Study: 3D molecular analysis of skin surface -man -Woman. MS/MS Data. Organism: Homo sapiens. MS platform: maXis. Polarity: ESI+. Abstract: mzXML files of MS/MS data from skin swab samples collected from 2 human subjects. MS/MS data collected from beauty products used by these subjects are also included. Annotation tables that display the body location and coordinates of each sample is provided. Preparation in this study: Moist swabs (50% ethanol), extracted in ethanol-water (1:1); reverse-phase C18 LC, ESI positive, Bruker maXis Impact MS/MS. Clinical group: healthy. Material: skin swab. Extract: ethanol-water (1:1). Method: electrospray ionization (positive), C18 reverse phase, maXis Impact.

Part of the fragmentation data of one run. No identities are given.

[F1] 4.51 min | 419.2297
| m/z | rel. int. |
|---|---|
| 213.114 | 999 |
| 245.138 | 983 |
| 231.122 | 834 |
| 227.126 | 802 |
| 383.216 | 763 |
| 401.215 | 739 |
| 417.211 | 621 |
| 379.951 | 535 |
| 417.274 | 527 |
| 394.137 | 511 |
| 400.178 | 472 |
| 181.049 | 440 |
| 261.106 | 433 |
| 368.188 | 433 |
| 228.127 | 425 |
| 333.141 | 417 |
| 191.031 | 378 |
| 361.058 | 378 |
| 383.189 | 370 |
| 254.109 | 362 |
| 160.062 | 346 |
| 181.095 | 346 |

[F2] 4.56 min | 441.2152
| m/z | rel. int. |
|---|---|
| 441.211 | 999 |
| 422.287 | 200 |
| 239.127 | 178 |
| 245.073 | 178 |
| 331.147 | 175 |
| 179.106 | 171 |
| 221.070 | 171 |
| 316.163 | 164 |
| 306.133 | 161 |
| 233.108 | 157 |
| 322.072 | 157 |
| 105.070 | 153 |
| 272.122 | 150 |
| 287.131 | 150 |
| 414.122 | 146 |
| 425.155 | 143 |
| 339.017 | 139 |
| 421.241 | 139 |
| 258.142 | 136 |
| 353.939 | 136 |
| 439.119 | 136 |
| 353.262 | 132 |

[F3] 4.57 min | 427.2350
| m/z | rel. int. |
|---|---|
| 425.231 | 999 |
| 227.129 | 539 |
| 260.121 | 539 |
| 151.006 | 490 |
| 176.962 | 470 |
| 240.214 | 470 |
| 310.108 | 470 |
| 424.247 | 470 |
| 418.156 | 460 |
| 165.123 | 431 |
| 195.171 | 421 |
| 247.111 | 421 |
| 399.115 | 421 |
| 399.175 | 411 |
| 123.038 | 402 |
| 239.102 | 402 |
| 286.301 | 402 |
| 125.095 | 392 |
| 285.893 | 392 |
| 314.935 | 392 |
| 333.123 | 392 |
| 392.893 | 392 |

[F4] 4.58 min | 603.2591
| m/z | rel. int. |
|---|---|
| 365.133 | 999 |
| 261.106 | 197 |
| 366.138 | 152 |
| 365.199 | 142 |
| 583.356 | 123 |
| 532.943 | 121 |
| 255.962 | 119 |
| 385.155 | 116 |
| 570.364 | 116 |
| 343.210 | 114 |
| 600.035 | 112 |
| 559.709 | 107 |
| 587.334 | 107 |
| 263.047 | 102 |
| 462.150 | 102 |
| 283.057 | 100 |
| 586.278 | 97 |
| 217.113 | 95 |
| 309.204 | 95 |
| 300.893 | 93 |
| 393.193 | 93 |
| 510.280 | 93 |

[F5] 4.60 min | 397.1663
| m/z | rel. int. |
|---|---|
| 397.171 | 999 |
| 395.233 | 361 |
| 127.114 | 238 |
| 165.095 | 230 |
| 276.165 | 217 |
| 210.062 | 213 |
| 247.105 | 213 |
| 253.183 | 196 |
| 303.196 | 196 |
| 143.133 | 191 |
| 251.138 | 191 |
| 193.118 | 187 |
| 245.122 | 187 |
| 381.213 | 187 |
| 381.275 | 183 |
| 153.089 | 174 |
| 210.114 | 174 |
| 377.286 | 174 |
| 363.251 | 170 |
| 371.352 | 170 |
| 212.785 | 166 |
| 239.136 | 162 |

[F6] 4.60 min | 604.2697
| m/z | rel. int. |
|---|---|
| 365.137 | 999 |
| 366.139 | 477 |
| 261.113 | 470 |
| 365.194 | 287 |
| 545.352 | 231 |
| 262.112 | 220 |
| 345.733 | 209 |
| 122.985 | 198 |
| 161.061 | 194 |
| 215.149 | 194 |
| 325.125 | 194 |
| 363.192 | 194 |
| 601.987 | 190 |
| 354.159 | 186 |
| 305.179 | 183 |
| 163.037 | 171 |
| 589.362 | 168 |
| 246.086 | 160 |
| 249.111 | 157 |
| 393.272 | 157 |
| 536.192 | 157 |
| 91.057 | 153 |

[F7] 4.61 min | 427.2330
| m/z | rel. int. |
|---|---|
| 427.227 | 999 |
| 425.253 | 572 |
| 229.105 | 237 |
| 125.062 | 183 |
| 415.820 | 171 |
| 286.052 | 158 |
| 321.201 | 158 |
| 322.043 | 155 |
| 231.161 | 149 |
| 208.143 | 142 |
| 326.200 | 139 |
| 391.195 | 136 |
| 245.128 | 126 |
| 411.267 | 126 |
| 369.151 | 123 |
| 326.174 | 120 |
| 137.097 | 117 |
| 225.074 | 117 |
| 369.197 | 117 |
| 421.219 | 117 |
| 82.883 | 114 |
| 311.701 | 114 |

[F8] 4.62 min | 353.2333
| m/z | rel. int. |
|---|---|
| 353.235 | 999 |
| 267.137 | 197 |
| 285.070 | 178 |
| 221.786 | 171 |
| 296.158 | 168 |
| 293.124 | 146 |
| 142.966 | 136 |
| 217.081 | 136 |
| 335.216 | 136 |
| 251.195 | 133 |
| 179.039 | 130 |
| 266.208 | 130 |
| 351.146 | 130 |
| 305.109 | 124 |
| 351.207 | 120 |
| 155.076 | 117 |
| 317.147 | 114 |
| 299.200 | 101 |
| 278.146 | 98 |
| 117.993 | 89 |
| 243.151 | 89 |
| 307.859 | 79 |

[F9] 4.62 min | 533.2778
| m/z | rel. int. |
|---|---|
| 261.108 | 999 |
| 496.354 | 583 |
| 531.297 | 583 |
| 349.201 | 541 |
| 475.263 | 500 |
| 321.176 | 489 |
| 212.078 | 479 |
| 530.252 | 468 |
| 147.154 | 458 |
| 478.357 | 458 |
| 190.053 | 448 |
| 519.312 | 448 |
| 152.081 | 437 |
| 337.117 | 437 |
| 239.142 | 427 |
| 307.147 | 427 |
| 107.083 | 416 |
| 253.082 | 416 |
| 302.670 | 416 |
| 377.213 | 416 |
| 443.206 | 416 |
| 477.264 | 416 |

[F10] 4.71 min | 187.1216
| m/z | rel. int. |
|---|---|
| 187.121 | 999 |
| 127.040 | 152 |
| 163.114 | 118 |
| 175.027 | 118 |
| 169.114 | 109 |
| 146.841 | 29 |

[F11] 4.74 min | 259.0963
| m/z | rel. int. |
|---|---|
| 259.096 | 999 |
| 245.113 | 579 |
| 197.131 | 482 |
| 236.095 | 438 |
| 131.003 | 377 |
| 227.103 | 377 |
| 152.961 | 368 |
| 189.028 | 368 |
| 238.050 | 368 |
| 257.167 | 315 |
| 139.069 | 307 |
| 245.072 | 272 |
| 208.002 | 263 |
| 236.772 | 254 |
| 230.892 | 219 |
| 146.886 | 123 |

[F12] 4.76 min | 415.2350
| m/z | rel. int. |
|---|---|
| 415.234 | 999 |
| 151.111 | 251 |
| 143.116 | 226 |
| 413.209 | 212 |
| 336.178 | 188 |
| 331.099 | 185 |
| 228.134 | 174 |
| 291.124 | 174 |
| 125.095 | 171 |
| 319.195 | 164 |
| 119.051 | 160 |
| 147.050 | 160 |
| 397.225 | 157 |
| 413.224 | 157 |
| 380.265 | 153 |
| 288.859 | 150 |
| 191.079 | 146 |
| 338.078 | 146 |
| 185.108 | 143 |
| 263.196 | 139 |
| 183.137 | 136 |
| 189.107 | 136 |

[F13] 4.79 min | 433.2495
| m/z | rel. int. |
|---|---|
| 415.232 | 999 |
| 227.127 | 491 |
| 245.140 | 475 |
| 416.233 | 391 |
| 397.215 | 346 |
| 279.117 | 250 |
| 313.052 | 241 |
| 169.127 | 237 |
| 93.072 | 225 |
| 417.258 | 225 |
| 91.053 | 216 |
| 260.022 | 216 |
| 392.996 | 216 |
| 282.121 | 208 |
| 175.145 | 196 |
| 181.061 | 196 |
| 228.130 | 196 |
| 229.135 | 196 |
| 351.180 | 191 |
| 97.099 | 183 |
| 164.076 | 183 |
| 417.230 | 183 |

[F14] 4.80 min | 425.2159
| m/z | rel. int. |
|---|---|
| 425.214 | 999 |
| 423.268 | 810 |
| 109.067 | 459 |
| 161.051 | 459 |
| 251.095 | 450 |
| 408.233 | 432 |
| 291.188 | 414 |
| 407.253 | 414 |
| 259.131 | 405 |
| 278.210 | 405 |
| 193.051 | 396 |
| 382.092 | 396 |
| 267.118 | 369 |
| 117.068 | 360 |
| 272.092 | 360 |
| 423.231 | 360 |
| 135.077 | 342 |
| 193.097 | 333 |
| 283.124 | 333 |
| 307.164 | 333 |
| 411.162 | 333 |
| 273.134 | 324 |

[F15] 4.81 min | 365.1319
| m/z | rel. int. |
|---|---|
| 365.136 | 999 |
| 363.259 | 71 |
| 250.786 | 66 |
| 321.718 | 61 |
| 269.132 | 60 |
| 256.137 | 56 |
| 308.907 | 56 |
| 362.203 | 55 |
| 306.986 | 54 |
| 163.083 | 50 |
| 271.082 | 50 |
| 289.943 | 50 |
| 301.170 | 50 |
| 169.020 | 49 |
| 243.163 | 49 |
| 165.123 | 47 |
| 331.176 | 47 |
| 321.097 | 44 |
| 363.169 | 44 |
| 333.171 | 43 |
| 363.201 | 43 |
| 122.990 | 39 |

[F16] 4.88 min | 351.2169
| m/z | rel. int. |
|---|---|
| 351.213 | 999 |
| 349.200 | 390 |
| 93.876 | 190 |
| 296.075 | 190 |
| 233.193 | 171 |
| 319.202 | 161 |
| 121.068 | 155 |
| 251.126 | 151 |
| 308.127 | 148 |
| 178.092 | 142 |
| 334.177 | 139 |
| 105.031 | 135 |
| 349.161 | 126 |
| 181.044 | 122 |
| 239.114 | 122 |
| 294.174 | 119 |
| 170.124 | 116 |
| 217.950 | 116 |
| 304.150 | 116 |
| 333.105 | 113 |
| 320.733 | 106 |
| 335.153 | 100 |

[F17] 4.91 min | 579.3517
| m/z | rel. int. |
|---|---|
| 579.353 | 999 |
| 463.262 | 388 |
| 338.107 | 373 |
| 577.331 | 362 |
| 155.006 | 300 |
| 136.051 | 280 |
| 387.249 | 274 |
| 533.357 | 274 |
| 245.139 | 269 |
| 462.117 | 259 |
| 577.569 | 259 |
| 213.111 | 254 |
| 372.235 | 254 |
| 489.183 | 248 |
| 556.212 | 248 |
| 563.317 | 248 |
| 150.102 | 243 |
| 337.135 | 243 |
| 364.827 | 243 |
| 278.110 | 238 |
| 308.155 | 238 |
| 521.310 | 238 |

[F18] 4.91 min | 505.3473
| m/z | rel. int. |
|---|---|
| 365.127 | 999 |
| 349.213 | 778 |
| 398.019 | 752 |
| 503.301 | 726 |
| 319.203 | 713 |
| 293.221 | 687 |
| 491.325 | 674 |
| 235.952 | 648 |
| 276.168 | 648 |
| 306.205 | 648 |
| 227.145 | 636 |
| 297.128 | 636 |
| 347.193 | 636 |
| 291.076 | 623 |
| 163.129 | 610 |
| 245.110 | 610 |
| 355.103 | 610 |
| 489.324 | 610 |
| 312.158 | 596 |
| 267.160 | 583 |
| 502.242 | 583 |
| 121.096 | 571 |

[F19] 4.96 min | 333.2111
| m/z | rel. int. |
|---|---|
| 137.061 | 999 |
| 306.669 | 633 |
| 331.154 | 522 |
| 243.039 | 511 |
| 221.087 | 500 |
| 190.075 | 477 |
| 96.881 | 466 |
| 235.896 | 444 |
| 249.149 | 433 |
| 298.292 | 433 |
| 167.072 | 411 |
| 277.171 | 389 |
| 309.099 | 377 |
| 265.150 | 366 |
| 246.036 | 355 |
| 299.186 | 355 |
| 277.138 | 344 |
| 312.197 | 344 |
| 233.141 | 322 |
| 299.224 | 278 |
| 291.151 | 233 |
| 297.261 | 144 |

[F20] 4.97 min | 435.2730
| m/z | rel. int. |
|---|---|
| 435.267 | 999 |
| 433.261 | 597 |
| 433.227 | 293 |
| 357.346 | 195 |
| 173.225 | 167 |
| 343.221 | 162 |
| 279.096 | 159 |
| 280.125 | 148 |
| 305.102 | 148 |
| 181.127 | 145 |
| 432.255 | 145 |
| 93.070 | 137 |
| 147.043 | 137 |
| 245.135 | 137 |
| 335.194 | 137 |
| 355.152 | 137 |
| 381.295 | 137 |
| 417.268 | 137 |
| 360.691 | 134 |
| 340.671 | 128 |
| 157.182 | 126 |
| 175.111 | 126 |

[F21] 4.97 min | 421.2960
| m/z | rel. int. |
|---|---|
| 419.233 | 999 |
| 400.118 | 715 |
| 303.096 | 654 |
| 207.064 | 641 |
| 140.017 | 629 |
| 419.274 | 617 |
| 373.023 | 567 |
| 119.085 | 555 |
| 250.171 | 530 |
| 419.206 | 518 |
| 365.184 | 481 |
| 212.063 | 469 |
| 387.221 | 469 |
| 374.794 | 444 |
| 396.900 | 444 |
| 98.104 | 432 |
| 338.163 | 432 |
| 363.137 | 432 |
| 225.122 | 419 |
| 286.904 | 419 |
| 149.065 | 407 |
| 366.136 | 407 |

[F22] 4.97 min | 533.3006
| m/z | rel. int. |
|---|---|
| 531.251 | 999 |
| 531.304 | 907 |
| 333.203 | 857 |
| 272.207 | 663 |
| 417.238 | 663 |
| 311.097 | 571 |
| 377.198 | 561 |
| 219.133 | 540 |
| 460.253 | 540 |
| 375.214 | 520 |
| 457.256 | 520 |
| 504.171 | 520 |
| 356.211 | 510 |
| 531.800 | 500 |
| 137.055 | 489 |
| 517.274 | 489 |
| 133.029 | 469 |
| 267.798 | 469 |
| 391.219 | 469 |
| 165.087 | 459 |
| 247.136 | 459 |
| 317.246 | 459 |

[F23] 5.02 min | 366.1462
| m/z | rel. int. |
|---|---|
| 366.141 | 999 |
| 329.215 | 398 |
| 277.201 | 377 |
| 364.215 | 363 |
| 360.154 | 342 |
| 269.215 | 301 |
| 227.121 | 293 |
| 267.173 | 293 |
| 349.198 | 286 |
| 301.114 | 279 |
| 364.268 | 266 |
| 343.151 | 252 |
| 215.179 | 238 |
| 275.193 | 238 |
| 354.170 | 238 |
| 327.178 | 231 |
| 255.968 | 217 |
| 279.226 | 210 |
| 153.092 | 203 |
| 203.843 | 189 |
| 166.890 | 175 |
| 230.949 | 175 |

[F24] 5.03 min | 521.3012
| m/z | rel. int. |
|---|---|
| 519.315 | 999 |
| 327.149 | 759 |
| 373.218 | 488 |
| 511.751 | 456 |
| 369.219 | 424 |
| 446.711 | 424 |
| 518.322 | 424 |
| 499.173 | 392 |
| 350.159 | 360 |
| 214.114 | 352 |
| 251.167 | 352 |
| 519.203 | 352 |
| 261.153 | 344 |
| 319.160 | 344 |
| 349.191 | 344 |
| 390.231 | 344 |
| 293.165 | 336 |
| 330.061 | 336 |
| 417.193 | 336 |
| 97.099 | 328 |
| 241.168 | 328 |
| 289.150 | 328 |

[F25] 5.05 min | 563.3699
| m/z | rel. int. |
|---|---|
| 133.100 | 999 |
| 371.147 | 945 |
| 561.341 | 903 |
| 349.172 | 500 |
| 128.080 | 478 |
| 215.091 | 478 |
| 366.132 | 478 |
| 473.247 | 478 |
| 484.322 | 478 |
| 107.086 | 468 |
| 261.121 | 468 |
| 294.185 | 468 |
| 335.183 | 468 |
| 423.199 | 457 |
| 119.001 | 446 |
| 320.188 | 446 |
| 363.205 | 446 |
| 421.227 | 436 |
| 465.271 | 436 |
| 372.155 | 425 |
| 391.195 | 425 |
| 400.210 | 425 |

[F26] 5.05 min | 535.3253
| m/z | rel. int. |
|---|---|
| 533.303 | 999 |
| 535.324 | 919 |
| 533.266 | 743 |
| 419.244 | 664 |
| 518.325 | 511 |
| 517.309 | 463 |
| 528.725 | 424 |
| 417.238 | 416 |
| 184.075 | 408 |
| 125.098 | 400 |
| 516.051 | 392 |
| 529.384 | 392 |
| 237.093 | 384 |
| 313.997 | 376 |
| 499.867 | 344 |
| 532.342 | 344 |
| 124.007 | 336 |
| 359.199 | 336 |
| 370.234 | 336 |
| 379.191 | 336 |
| 512.981 | 336 |
| 209.111 | 328 |

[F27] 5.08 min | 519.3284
| m/z | rel. int. |
|---|---|
| 517.316 | 999 |
| 303.186 | 795 |
| 517.288 | 759 |
| 244.145 | 723 |
| 503.337 | 698 |
| 485.234 | 650 |
| 171.097 | 602 |
| 435.285 | 590 |
| 402.890 | 566 |
| 363.183 | 530 |
| 159.064 | 518 |
| 213.123 | 494 |
| 267.714 | 494 |
| 370.188 | 494 |
| 97.101 | 458 |
| 265.149 | 458 |
| 167.026 | 445 |
| 239.120 | 445 |
| 189.088 | 433 |
| 377.190 | 433 |
| 234.157 | 421 |
| 265.095 | 421 |

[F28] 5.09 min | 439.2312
| m/z | rel. int. |
|---|---|
| 439.231 | 999 |
| 436.275 | 342 |
| 437.284 | 337 |
| 287.785 | 260 |
| 310.262 | 260 |
| 410.157 | 254 |
| 308.683 | 243 |
| 395.968 | 243 |
| 87.877 | 237 |
| 321.129 | 232 |
| 250.023 | 226 |
| 169.121 | 215 |
| 393.252 | 215 |
| 418.751 | 215 |
| 437.210 | 210 |
| 239.176 | 204 |
| 119.048 | 199 |
| 146.997 | 199 |
| 221.111 | 193 |
| 365.138 | 188 |
| 387.295 | 188 |
| 437.237 | 171 |

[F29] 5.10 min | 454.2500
| m/z | rel. int. |
|---|---|
| 184.080 | 999 |
| 123.076 | 830 |
| 414.170 | 830 |
| 267.160 | 745 |
| 151.108 | 677 |
| 307.192 | 660 |
| 421.215 | 660 |
| 191.036 | 643 |
| 363.167 | 626 |
| 223.131 | 609 |
| 399.255 | 609 |
| 451.232 | 609 |
| 452.220 | 609 |
| 439.251 | 575 |
| 323.187 | 559 |
| 411.379 | 559 |
| 413.850 | 542 |
| 454.252 | 542 |
| 324.200 | 491 |
| 264.049 | 474 |
| 393.217 | 474 |
| 452.259 | 474 |

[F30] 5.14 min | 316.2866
| m/z | rel. int. |
|---|---|
| 281.265 | 999 |
| 280.260 | 726 |
| 149.060 | 545 |
| 129.021 | 429 |
| 299.255 | 396 |
| 301.280 | 388 |
| 112.078 | 380 |
| 125.098 | 380 |
| 283.171 | 380 |
| 298.281 | 380 |
| 117.070 | 371 |
| 299.152 | 371 |
| 181.122 | 363 |
| 197.061 | 363 |
| 235.249 | 363 |
| 95.002 | 355 |
| 108.073 | 355 |
| 105.072 | 347 |
| 271.134 | 347 |
| 291.079 | 347 |
| 250.247 | 339 |
| 314.187 | 339 |

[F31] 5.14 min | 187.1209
| m/z | rel. int. |
|---|---|
| 187.123 | 999 |
| 96.961 | 459 |
| 153.099 | 370 |
| 117.954 | 314 |
| 171.146 | 242 |

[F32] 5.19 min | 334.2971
| m/z | rel. int. |
|---|---|
| 334.296 | 999 |
| 316.282 | 962 |
| 317.282 | 299 |
| 120.065 | 158 |
| 332.314 | 149 |
| 298.274 | 126 |
| 314.731 | 124 |
| 263.235 | 119 |
| 123.116 | 117 |
| 131.952 | 115 |
| 107.087 | 110 |
| 281.258 | 110 |
| 100.071 | 108 |
| 219.100 | 108 |
| 312.665 | 108 |
| 225.112 | 103 |
| 95.066 | 101 |
| 105.080 | 101 |
| 109.100 | 101 |
| 119.125 | 101 |
| 273.719 | 101 |
| 232.230 | 99 |

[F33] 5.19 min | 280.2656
| m/z | rel. int. |
|---|---|
| 280.263 | 999 |
| 203.108 | 153 |
| 94.065 | 117 |
| 126.117 | 105 |
| 109.098 | 102 |
| 278.157 | 96 |
| 154.885 | 88 |
| 249.215 | 86 |
| 226.165 | 84 |
| 250.248 | 82 |
| 217.160 | 77 |
| 220.097 | 77 |
| 137.095 | 71 |
| 221.158 | 67 |
| 263.167 | 67 |
| 201.009 | 59 |
| 278.193 | 56 |
| 113.084 | 54 |
| 262.257 | 50 |
| 248.239 | 42 |
| 211.131 | 25 |
| 105.047 | 23 |

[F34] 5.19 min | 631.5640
| m/z | rel. int. |
|---|---|
| 316.285 | 999 |
| 629.342 | 472 |
| 191.001 | 434 |
| 229.050 | 426 |
| 289.178 | 410 |
| 123.078 | 387 |
| 305.161 | 356 |
| 582.920 | 356 |
| 607.606 | 356 |
| 254.055 | 349 |
| 300.289 | 341 |
| 495.223 | 341 |
| 318.279 | 333 |
| 259.111 | 325 |
| 488.171 | 325 |
| 571.315 | 325 |
| 594.354 | 325 |
| 176.111 | 318 |
| 379.214 | 318 |
| 333.192 | 310 |
| 589.237 | 310 |
| 619.121 | 310 |

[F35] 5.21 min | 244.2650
| m/z | rel. int. |
|---|---|
| 244.263 | 999 |
| 207.176 | 155 |
| 100.979 | 151 |
| 141.043 | 151 |
| 226.180 | 151 |
| 197.008 | 141 |
| 178.129 | 138 |
| 224.125 | 135 |
| 205.195 | 131 |
| 135.052 | 128 |
| 138.961 | 128 |
| 225.193 | 95 |
| 133.824 | 79 |
| 242.233 | 69 |
| 214.948 | 62 |
| 223.030 | 36 |

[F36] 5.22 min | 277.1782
| m/z | rel. int. |
|---|---|
| 193.061 | 999 |
| 135.054 | 810 |
| 201.177 | 810 |
| 210.091 | 810 |
| 223.077 | 754 |
| 181.125 | 735 |
| 238.997 | 716 |
| 125.095 | 697 |
| 106.061 | 659 |
| 109.063 | 659 |
| 147.111 | 603 |
| 261.150 | 434 |
| 275.134 | 396 |
| 274.747 | 321 |

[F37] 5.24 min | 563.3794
| m/z | rel. int. |
|---|---|
| 561.326 | 999 |
| 561.360 | 988 |
| 417.279 | 815 |
| 350.140 | 700 |
| 560.318 | 631 |
| 447.259 | 620 |
| 279.166 | 562 |
| 449.311 | 562 |
| 209.080 | 540 |
| 402.239 | 528 |
| 365.130 | 517 |
| 467.270 | 505 |
| 291.151 | 482 |
| 363.211 | 482 |
| 419.257 | 482 |
| 345.256 | 471 |
| 560.285 | 471 |
| 371.234 | 448 |
| 173.099 | 425 |
| 359.864 | 425 |
| 361.198 | 425 |
| 547.367 | 425 |

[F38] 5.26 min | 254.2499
| m/z | rel. int. |
|---|---|
| 254.248 | 999 |
| 237.182 | 238 |
| 169.191 | 154 |
| 195.096 | 145 |
| 224.242 | 145 |
| 219.212 | 136 |
| 217.084 | 124 |
| 151.109 | 118 |
| 181.058 | 106 |
| 236.230 | 106 |
| 170.961 | 97 |
| 247.991 | 97 |
| 96.086 | 94 |
| 173.165 | 69 |
| 153.198 | 57 |

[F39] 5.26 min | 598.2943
| m/z | rel. int. |
|---|---|
| 598.300 | 999 |
| 595.285 | 467 |
| 595.332 | 438 |
| 132.092 | 423 |
| 318.187 | 365 |
| 397.261 | 357 |
| 272.252 | 350 |
| 157.088 | 335 |
| 345.142 | 328 |
| 485.229 | 328 |
| 263.123 | 306 |
| 383.225 | 306 |
| 389.159 | 306 |
| 485.339 | 306 |
| 594.292 | 299 |
| 591.147 | 284 |
| 468.014 | 277 |
| 233.114 | 270 |
| 293.141 | 270 |
| 411.210 | 270 |
| 513.198 | 270 |
| 398.941 | 262 |

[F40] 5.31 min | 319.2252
| m/z | rel. int. |
|---|---|
| 319.221 | 999 |
| 127.943 | 392 |
| 239.136 | 338 |
| 174.093 | 330 |
| 240.202 | 330 |
| 301.177 | 330 |
| 302.093 | 315 |
| 317.264 | 300 |
| 246.233 | 292 |
| 183.104 | 277 |
| 303.187 | 261 |
| 121.110 | 254 |
| 155.103 | 254 |
| 278.220 | 254 |
| 317.197 | 231 |
| 250.187 | 223 |
| 197.089 | 215 |
| 245.235 | 207 |
| 317.172 | 192 |
| 317.373 | 192 |
| 129.948 | 146 |
| 316.836 | 85 |

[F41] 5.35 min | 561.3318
| m/z | rel. int. |
|---|---|
| 525.297 | 999 |
| 387.237 | 971 |
| 373.222 | 959 |
| 544.318 | 823 |
| 227.127 | 726 |
| 561.339 | 522 |
| 416.231 | 482 |
| 213.118 | 471 |
| 545.318 | 471 |
| 355.207 | 449 |
| 374.224 | 392 |
| 403.244 | 329 |
| 273.160 | 324 |
| 543.310 | 324 |
| 527.331 | 318 |
| 157.083 | 312 |
| 358.235 | 301 |
| 503.104 | 301 |
| 415.225 | 295 |
| 310.262 | 284 |
| 327.175 | 284 |
| 511.532 | 272 |

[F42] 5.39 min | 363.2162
| m/z | rel. int. |
|---|---|
| 363.213 | 999 |
| 336.182 | 742 |
| 239.173 | 716 |
| 274.190 | 716 |
| 265.955 | 688 |
| 193.116 | 648 |
| 323.123 | 621 |
| 331.103 | 607 |
| 327.225 | 554 |
| 87.990 | 513 |
| 249.115 | 513 |
| 307.189 | 513 |
| 285.184 | 500 |
| 335.784 | 500 |
| 97.095 | 472 |
| 323.155 | 459 |
| 325.169 | 446 |
| 279.243 | 432 |
| 99.880 | 405 |
| 348.253 | 378 |
| 135.050 | 364 |
| 328.155 | 351 |

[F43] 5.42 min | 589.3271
| m/z | rel. int. |
|---|---|
| 401.213 | 999 |
| 571.303 | 900 |
| 383.208 | 871 |
| 415.233 | 807 |
| 553.303 | 801 |
| 572.317 | 621 |
| 402.216 | 569 |
| 379.206 | 494 |
| 587.353 | 465 |
| 416.245 | 418 |
| 383.242 | 372 |
| 227.130 | 366 |
| 535.297 | 354 |
| 569.294 | 354 |
| 231.140 | 343 |
| 157.087 | 337 |
| 224.205 | 337 |
| 245.138 | 320 |
| 554.314 | 320 |
| 123.047 | 302 |
| 326.221 | 296 |
| 547.292 | 296 |

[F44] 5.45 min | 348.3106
| m/z | rel. int. |
|---|---|
| 348.308 | 999 |
| 330.302 | 541 |
| 245.019 | 284 |
| 331.298 | 258 |
| 156.111 | 252 |
| 242.149 | 247 |
| 125.095 | 237 |
| 127.078 | 237 |
| 233.153 | 221 |
| 330.234 | 221 |
| 107.083 | 205 |
| 245.075 | 189 |
| 128.997 | 184 |
| 305.130 | 179 |
| 328.279 | 158 |
| 251.060 | 137 |
| 327.805 | 137 |
| 195.138 | 110 |
| 290.682 | 89 |
| 319.943 | 63 |
| 345.722 | 63 |

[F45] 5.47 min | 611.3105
| m/z | rel. int. |
|---|---|
| 611.308 | 999 |
| 609.383 | 143 |
| 454.685 | 112 |
| 303.173 | 110 |
| 273.226 | 105 |
| 279.097 | 105 |
| 608.810 | 105 |
| 362.205 | 102 |
| 609.312 | 100 |
| 325.201 | 98 |
| 117.081 | 95 |
| 281.129 | 91 |
| 408.238 | 88 |
| 441.172 | 88 |
| 545.093 | 86 |
| 547.316 | 86 |
| 447.268 | 83 |
| 609.348 | 83 |
| 256.125 | 81 |
| 564.363 | 81 |
| 608.397 | 81 |
| 321.155 | 79 |

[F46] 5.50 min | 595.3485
| m/z | rel. int. |
|---|---|
| 593.330 | 999 |
| 138.069 | 643 |
| 173.095 | 609 |
| 237.122 | 586 |
| 286.278 | 562 |
| 196.118 | 551 |
| 308.261 | 551 |
| 107.085 | 528 |
| 592.374 | 528 |
| 595.347 | 528 |
| 162.056 | 517 |
| 387.234 | 505 |
| 294.141 | 494 |
| 221.106 | 482 |
| 299.139 | 482 |
| 309.262 | 482 |
| 145.105 | 471 |
| 233.190 | 471 |
| 575.421 | 471 |
| 405.773 | 459 |
| 125.096 | 448 |
| 433.204 | 448 |

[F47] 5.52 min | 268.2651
| m/z | rel. int. |
|---|---|
| 268.263 | 999 |
| 250.251 | 140 |
| 238.255 | 125 |
| 97.912 | 84 |
| 248.088 | 81 |
| 197.186 | 73 |
| 181.079 | 68 |
| 239.253 | 68 |
| 109.852 | 66 |
| 141.029 | 66 |
| 232.097 | 66 |
| 213.047 | 64 |
| 208.028 | 57 |
| 266.208 | 55 |
| 265.968 | 51 |
| 249.141 | 48 |
| 252.200 | 48 |
| 162.941 | 40 |
| 135.057 | 35 |
| 240.829 | 33 |
| 162.814 | 28 |
| 215.077 | 18 |

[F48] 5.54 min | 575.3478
| m/z | rel. int. |
|---|---|
| 387.235 | 999 |
| 557.331 | 590 |
| 369.231 | 470 |
| 415.229 | 467 |
| 558.336 | 399 |
| 245.137 | 368 |
| 125.103 | 334 |
| 539.321 | 331 |
| 227.128 | 317 |
| 228.128 | 259 |
| 388.115 | 259 |
| 399.246 | 245 |
| 171.097 | 228 |
| 351.251 | 211 |
| 410.347 | 211 |
| 105.068 | 208 |
| 253.069 | 208 |
| 543.329 | 198 |
| 370.224 | 194 |
| 417.231 | 191 |
| 112.102 | 181 |
| 313.205 | 181 |

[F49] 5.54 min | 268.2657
| m/z | rel. int. |
|---|---|
| 268.263 | 999 |
| 238.252 | 437 |
| 239.253 | 241 |
| 250.240 | 200 |
| 170.195 | 196 |
| 233.235 | 183 |
| 224.131 | 179 |
| 251.243 | 179 |
| 225.113 | 166 |
| 240.943 | 166 |
| 147.120 | 158 |
| 237.796 | 158 |
| 125.060 | 154 |
| 127.071 | 150 |
| 217.119 | 150 |
| 240.264 | 142 |
| 233.187 | 71 |

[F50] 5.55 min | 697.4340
| m/z | rel. int. |
|---|---|
| 697.432 | 999 |
| 509.313 | 558 |
| 295.162 | 407 |
| 431.287 | 279 |
| 480.292 | 279 |
| 431.229 | 273 |
| 695.456 | 261 |
| 397.003 | 256 |
| 637.550 | 250 |
| 695.283 | 250 |
| 695.350 | 250 |
| 635.582 | 244 |
| 229.084 | 238 |
| 269.189 | 238 |
| 317.182 | 238 |
| 411.323 | 238 |
| 383.171 | 226 |
| 491.241 | 221 |
| 512.342 | 221 |
| 595.311 | 221 |
| 647.342 | 221 |
| 489.240 | 215 |

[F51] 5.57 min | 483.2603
| m/z | rel. int. |
|---|---|
| 483.254 | 999 |
| 164.918 | 371 |
| 403.174 | 341 |
| 481.253 | 341 |
| 222.130 | 317 |
| 261.079 | 311 |
| 455.487 | 269 |
| 193.097 | 251 |
| 127.118 | 245 |
| 327.106 | 245 |
| 307.171 | 239 |
| 309.201 | 239 |
| 367.752 | 239 |
| 357.128 | 227 |
| 411.198 | 227 |
| 265.098 | 215 |
| 249.199 | 209 |
| 465.352 | 209 |
| 244.938 | 203 |
| 351.079 | 203 |
| 385.242 | 203 |
| 480.204 | 203 |

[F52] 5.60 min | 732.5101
| m/z | rel. int. |
|---|---|
| 318.298 | 999 |
| 319.300 | 191 |
| 300.287 | 106 |
| 437.192 | 89 |
| 320.300 | 86 |
| 438.192 | 57 |
| 282.273 | 51 |
| 252.265 | 49 |
| 415.207 | 48 |
| 630.358 | 42 |
| 188.910 | 40 |
| 264.272 | 39 |
| 270.282 | 37 |
| 274.797 | 37 |
| 283.318 | 37 |
| 559.351 | 37 |
| 254.283 | 35 |
| 241.765 | 35 |
| 485.263 | 34 |
| 221.217 | 33 |
| 141.085 | 32 |
| 216.143 | 32 |

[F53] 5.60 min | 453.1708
| m/z | rel. int. |
|---|---|
| 453.165 | 999 |
| 241.174 | 207 |
| 147.113 | 203 |
| 172.035 | 203 |
| 451.291 | 198 |
| 279.099 | 184 |
| 163.121 | 180 |
| 275.203 | 180 |
| 249.108 | 175 |
| 353.032 | 175 |
| 335.222 | 170 |
| 434.230 | 161 |
| 155.100 | 152 |
| 340.288 | 152 |
| 305.133 | 134 |
| 318.218 | 134 |
| 423.722 | 129 |
| 451.223 | 129 |
| 450.281 | 124 |
| 410.274 | 97 |
| 337.189 | 60 |

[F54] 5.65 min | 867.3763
| m/z | rel. int. |
|---|---|
| 453.165 | 999 |
| 486.695 | 316 |
| 252.264 | 310 |
| 163.040 | 277 |
| 437.199 | 277 |
| 454.168 | 265 |
| 452.007 | 260 |
| 285.127 | 254 |
| 310.992 | 254 |
| 369.239 | 254 |
| 263.112 | 248 |
| 318.112 | 237 |
| 452.989 | 237 |
| 381.124 | 231 |
| 104.121 | 226 |
| 325.076 | 226 |
| 505.320 | 226 |
| 406.177 | 220 |
| 864.415 | 220 |
| 452.892 | 215 |
| 241.082 | 209 |
| 439.255 | 209 |

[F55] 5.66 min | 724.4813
| m/z | rel. int. |
|---|---|
| 437.194 | 999 |
| 438.200 | 400 |
| 437.072 | 117 |
| 627.290 | 113 |
| 720.729 | 109 |
| 722.301 | 109 |
| 379.223 | 107 |
| 414.049 | 101 |
| 441.779 | 93 |
| 564.344 | 93 |
| 436.898 | 91 |
| 436.977 | 91 |
| 721.451 | 91 |
| 707.338 | 89 |
| 303.122 | 87 |
| 362.182 | 85 |
| 501.266 | 85 |
| 721.376 | 85 |
| 240.288 | 83 |
| 455.169 | 83 |
| 280.222 | 81 |
| 336.219 | 81 |

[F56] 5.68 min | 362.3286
| m/z | rel. int. |
|---|---|
| 362.323 | 999 |
| 344.320 | 360 |
| 345.315 | 200 |
| 279.264 | 189 |
| 136.930 | 154 |
| 164.081 | 154 |
| 333.192 | 151 |
| 289.167 | 148 |
| 151.023 | 139 |
| 242.943 | 136 |
| 245.069 | 136 |
| 324.290 | 136 |
| 303.141 | 134 |
| 244.067 | 128 |
| 360.206 | 128 |
| 329.240 | 122 |
| 126.892 | 119 |
| 359.226 | 119 |
| 267.290 | 116 |
| 343.288 | 113 |
| 344.354 | 113 |
| 232.076 | 107 |

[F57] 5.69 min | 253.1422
| m/z | rel. int. |
|---|---|
| 253.138 | 999 |
| 251.131 | 561 |
| 251.205 | 333 |
| 109.106 | 307 |
| 229.087 | 300 |
| 167.106 | 287 |
| 194.977 | 261 |
| 195.207 | 261 |
| 190.089 | 248 |
| 233.193 | 229 |
| 251.167 | 222 |
| 177.140 | 209 |
| 86.016 | 196 |
| 237.207 | 150 |
| 212.992 | 91 |
| 128.067 | 78 |
| 214.989 | 78 |

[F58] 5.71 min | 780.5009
| m/z | rel. int. |
|---|---|
| 437.192 | 999 |
| 438.206 | 500 |
| 331.064 | 398 |
| 130.873 | 344 |
| 491.242 | 324 |
| 260.129 | 310 |
| 187.123 | 304 |
| 425.183 | 304 |
| 469.269 | 304 |
| 583.320 | 297 |
| 401.199 | 283 |
| 511.352 | 283 |
| 313.867 | 270 |
| 436.158 | 270 |
| 765.399 | 263 |
| 778.438 | 263 |
| 235.106 | 257 |
| 285.117 | 257 |
| 435.327 | 250 |
| 492.663 | 250 |
| 608.373 | 243 |
| 355.194 | 236 |

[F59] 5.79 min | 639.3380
| m/z | rel. int. |
|---|---|
| 639.334 | 999 |
| 337.107 | 699 |
| 637.326 | 305 |
| 629.885 | 253 |
| 223.060 | 230 |
| 232.920 | 216 |
| 340.282 | 211 |
| 95.047 | 206 |
| 99.040 | 206 |
| 150.974 | 206 |
| 637.388 | 206 |
| 338.106 | 197 |
| 358.205 | 197 |
| 340.308 | 188 |
| 436.303 | 188 |
| 229.081 | 183 |
| 333.204 | 183 |
| 338.288 | 183 |
| 574.375 | 183 |
| 440.199 | 178 |
| 481.729 | 178 |
| 166.096 | 174 |

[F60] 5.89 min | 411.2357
| m/z | rel. int. |
|---|---|
| 411.234 | 999 |
| 409.198 | 274 |
| 209.068 | 166 |
| 297.162 | 154 |
| 333.766 | 154 |
| 257.041 | 151 |
| 275.206 | 148 |
| 409.323 | 142 |
| 224.933 | 136 |
| 211.090 | 133 |
| 396.147 | 123 |
| 302.089 | 111 |
| 367.226 | 111 |
| 391.297 | 111 |
| 201.142 | 108 |
| 249.966 | 102 |
| 366.189 | 102 |
| 389.166 | 102 |
| 409.098 | 99 |
| 239.086 | 92 |
| 264.706 | 83 |
| 377.260 | 71 |
